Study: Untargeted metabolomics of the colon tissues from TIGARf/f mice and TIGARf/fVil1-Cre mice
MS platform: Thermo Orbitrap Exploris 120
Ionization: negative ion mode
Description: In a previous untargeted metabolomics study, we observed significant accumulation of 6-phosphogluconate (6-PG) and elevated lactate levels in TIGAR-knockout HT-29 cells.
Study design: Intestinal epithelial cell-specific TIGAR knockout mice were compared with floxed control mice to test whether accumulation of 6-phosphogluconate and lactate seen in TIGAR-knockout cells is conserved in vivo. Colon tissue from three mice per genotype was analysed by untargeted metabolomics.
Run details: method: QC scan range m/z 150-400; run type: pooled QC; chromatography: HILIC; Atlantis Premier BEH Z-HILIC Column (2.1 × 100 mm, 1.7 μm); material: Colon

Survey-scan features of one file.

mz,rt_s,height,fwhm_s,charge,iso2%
259.9086,290,3.6e3,22,-,-
157.0394,290,1.3e4,7,-,-
219.0073,290,1.2e4,76,-,-
160.0265,290,8.7e3,12,-,-
180.8129,290,4.1e3,25,-,-
365.9554,290,9.4e3,38,-,-
169.0266,290,4.3e3,15,-,-
218.9991,291,7.1e3,74,-,-
230.0848,291,3.6e3,11,-,-
274.1772,291,6.4e3,3,-,-
153.9922,291,4.5e3,39,-,-
187.1339,291,4.4e3,85,-,-
239.0771,291,2.3e4,3,-,-
231.9435,291,1.1e4,39,-,-
162.9824,291,4.0e3,21,-,-
194.9556,292,7.5e3,39,-,-
203.9471,292,6.4e3,59,-,-
305.8911,292,6.1e3,38,-,-
321.1303,292,4.5e3,3,-,-
264.1089,292,4.4e3,5,-,-
162.0422,292,4.3e3,22,-,-
338.9367,292,3.5e3,17,-,-
211.9292,292,3.5e3,28,-,-
350.8960,292,3.3e3,3,-,-
178.8153,292,8.1e3,20,-,-
310.9719,292,5.9e3,55,-,-
320.0920,292,5.4e3,4,-,-
299.1346,292,3.3e3,3,-,-
384.9193,293,5.9e3,47,-,-
320.9712,293,4.2e3,34,-,-
307.9143,293,3.6e3,38,-,-
356.9641,293,3.5e3,54,-,-
291.0635,293,3.3e3,46,-,-
243.1238,293,3.6e3,2,-,-
173.0819,294,7.3e3,6,-,-
362.9278,294,3.2e3,15,-,-
365.2842,294,3.2e3,11,-,-
220.9135,294,7.4e3,38,-,-
363.9846,294,3.6e3,15,-,-
228.0773,294,3.5e3,11,-,-
